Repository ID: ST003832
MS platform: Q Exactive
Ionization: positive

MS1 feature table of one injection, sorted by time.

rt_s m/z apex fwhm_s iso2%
92 716.522 3.0e5 23 -
92 87.063 2.9e5 18 -
92 822.599 2.8e5 18 -
92 82.955 2.8e5 8 -
92 842.660 2.8e5 33 -
92 84.731 2.6e5 14 -
92 85.398 2.2e5 15 -
92 680.479 2.2e5 20 -
92 90.290 2.1e5 12 -
92 78.503 2.0e5 6 -
92 92.732 1.9e5 15 -
92 88.288 1.7e5 15 -
92 866.661 1.7e5 14 -
92 778.536 1.7e5 20 -
92 81.170 1.6e5 14 -
92 628.194 1.6e5 11 -
92 434.780 1.5e5 17 -
92 85.394 1.5e5 24 -
92 740.557 1.5e5 21 -
92 685.202 1.5e5 11 -
92 81.618 1.4e5 18 -
92 83.066 1.3e5 17 -
92 826.630 1.3e5 17 -
92 818.569 1.3e5 12 -
92 886.629 1.3e5 20 -
92 449.337 1.3e5 21 -
92 371.101 1.2e5 20 -
92 406.785 1.2e5 12 -
92 738.541 1.1e5 30 -
92 79.952 1.1e5 20 -
92 87.846 1.1e5 21 -
92 90.401 1.1e5 17 -
92 86.727 1.1e5 15 -
92 92.620 1.1e5 18 -
92 84.060 1.1e5 15 -
92 85.842 1.1e5 21 -
92 92.284 1.1e5 20 -
92 82.731 9.7e4 24 -
92 555.176 9.7e4 12 -
92 85.846 9.2e4 14 -
92 85.174 9.1e4 14 -
92 85.505 8.9e4 26 -
92 81.617 8.9e4 23 -
92 190.145 8.7e4 23 -
92 80.502 8.5e4 9 -
92 93.068 8.4e4 18 -
92 759.221 8.1e4 14 -
92 78.279 7.8e4 18 -
92 682.560 7.2e4 24 -
92 94.951 6.3e4 12 -
92 92.396 5.7e4 12 -
94 678.506 4.7e5 18 -
94 300.198 4.2e5 15 -
94 776.582 3.6e5 17 -
94 78.174 3.5e5 8 -
94 380.331 3.5e5 23 -
94 742.537 3.1e5 26 -
94 399.250 3.0e5 48 -
94 811.667 2.6e5 45 -
94 81.392 2.4e5 32 -
94 760.655 2.3e5 29 -
94 79.840 2.1e5 12 -
94 84.618 2.1e5 45 -
94 760.525 2.0e5 20 -
94 466.175 1.7e5 12 -
94 87.509 1.7e5 38 -
94 664.457 1.6e5 20 -
94 878.569 1.4e5 17 -
94 892.678 1.4e5 21 -
94 89.840 1.3e5 30 -
94 868.676 1.2e5 12 -
94 728.556 1.2e5 18 -
94 664.528 1.2e5 20 -
94 90.064 1.1e5 23 -
94 471.306 1.1e5 18 -
94 223.064 1.0e5 15 -
94 702.508 9.6e4 12 -
94 824.580 9.0e4 21 -
94 123.100 8.5e4 18 -
94 297.082 7.6e4 12 -
94 196.649 6.5e4 15 -
95 798.597 4.4e5 26 -
95 880.587 3.1e5 18 -
95 87.734 3.0e5 12 -
95 362.759 2.9e5 20 -
95 125.000 2.6e5 29 -
95 351.578 2.4e5 14 -
95 84.507 1.9e5 14 -
95 728.521 1.7e5 18 -
95 785.650 1.2e5 21 -
95 731.575 9.9e4 12 -
95 810.526 9.6e4 17 -
95 885.618 6.8e4 11 -
97 485.359 3.1e5 24 -
97 731.605 2.5e5 26 -
97 819.608 2.1e5 21 -
97 764.521 2.1e5 21 -
97 530.288 2.1e5 21 -
97 676.453 2.0e5 17 -
97 692.522 1.3e5 23 -
97 415.211 1.3e5 14 -
97 818.639 1.2e5 12 -
97 678.470 1.1e5 38 -
97 610.183 1.0e5 14 -
97 867.664 9.8e4 14 -
97 714.542 9.5e4 18 -
97 86.950 8.5e4 35 -
97 636.422 6.0e4 20 -
98 708.544 4.1e5 20 -
98 82.955 2.5e5 11 -
98 78.285 2.1e5 9 -
98 689.557 2.0e5 18 -
98 392.254 1.8e5 15 -
98 78.503 1.8e5 9 -
98 721.556 1.4e5 23 -
98 381.334 1.2e5 32 -
100 78.174 4.7e5 23 -
100 650.439 2.1e5 18 -
100 184.070 1.8e5 38 -
100 883.604 1.5e5 24 -
100 363.260 1.4e5 14 -
100 263.684 1.1e5 15 -
100 477.085 1.1e5 27 -
100 387.193 9.3e4 26 -
100 800.577 9.0e4 24 -
100 398.341 8.6e4 21 -
100 275.112 8.5e4 14 -
101 729.590 1.6e5 32 -
101 101.060 1.4e5 47 -
101 460.204 1.1e5 24 -
101 717.590 9.6e4 47 -
101 803.634 6.3e4 20 -
103 675.542 4.4e5 26 -
103 296.131 2.1e5 52 -
103 82.955 1.9e5 26 -
103 679.509 1.8e5 23 -
103 265.196 1.7e5 17 -
103 78.285 1.4e5 15 -
103 78.503 1.3e5 14 -
103 85.398 1.3e5 8 -
103 163.075 1.3e5 52 -
103 486.362 1.3e5 15 -
103 544.341 1.2e5 8 -
103 208.154 1.1e5 18 -
103 87.287 1.1e5 15 -
103 239.128 1.1e5 46 -
103 81.170 1.0e5 15 -
103 82.951 9.1e4 18 -
103 88.288 9.1e4 27 -
103 213.160 8.4e4 152 -
103 85.846 5.9e4 15 -
104 706.586 2.2e5 38 -
104 730.573 2.1e5 59 -
104 242.175 1.8e5 17 -
104 358.368 1.1e5 49 -
104 192.138 9.0e4 42 -
104 123.080 8.0e4 50 -
104 255.159 5.0e4 11 -
106 782.600 1.5e5 35 -
106 810.678 1.1e5 41 -
106 101.071 7.9e4 118 -
106 508.376 7.3e4 14 -
107 90.177 1.6e5 11 -
107 172.153 1.1e5 17 -
107 608.390 1.1e5 21 -
107 214.180 6.6e4 12 -
109 522.356 3.9e5 30 -
109 91.054 8.7e4 36 -
109 564.359 8.0e4 20 -
109 826.666 7.0e4 32 -
109 83.062 4.8e4 9 -
111 371.315 1.0e5 38 -
112 179.126 1.5e5 106 -
112 313.143 1.2e5 154 -
112 432.280 1.0e5 38 -
112 75.055 7.8e4 135 -
112 207.159 7.3e4 58 -
112 520.334 7.2e4 29 -
114 238.092 1.5e5 52 -
114 731.576 1.2e5 39 -
114 865.578 8.4e4 32 -
114 123.100 8.4e4 73 -
114 888.646 6.3e4 14 -
115 90.091 7.5e4 20 -
117 87.623 3.4e5 12 -
117 787.664 1.2e5 38 -
117 868.677 1.0e5 32 -
117 369.351 1.0e5 70 -
117 337.101 1.0e5 49 -
117 870.692 9.8e4 58 -
117 783.605 9.4e4 36 -
117 175.123 8.0e4 20 -
117 476.306 7.6e4 50 -
117 85.398 6.5e4 23 -
118 155.107 7.5e4 91 -
118 87.287 6.3e4 23 -
118 240.142 5.7e4 21 -
120 815.694 2.2e5 49 -
120 87.735 1.8e5 24 -
120 388.254 1.2e5 50 -
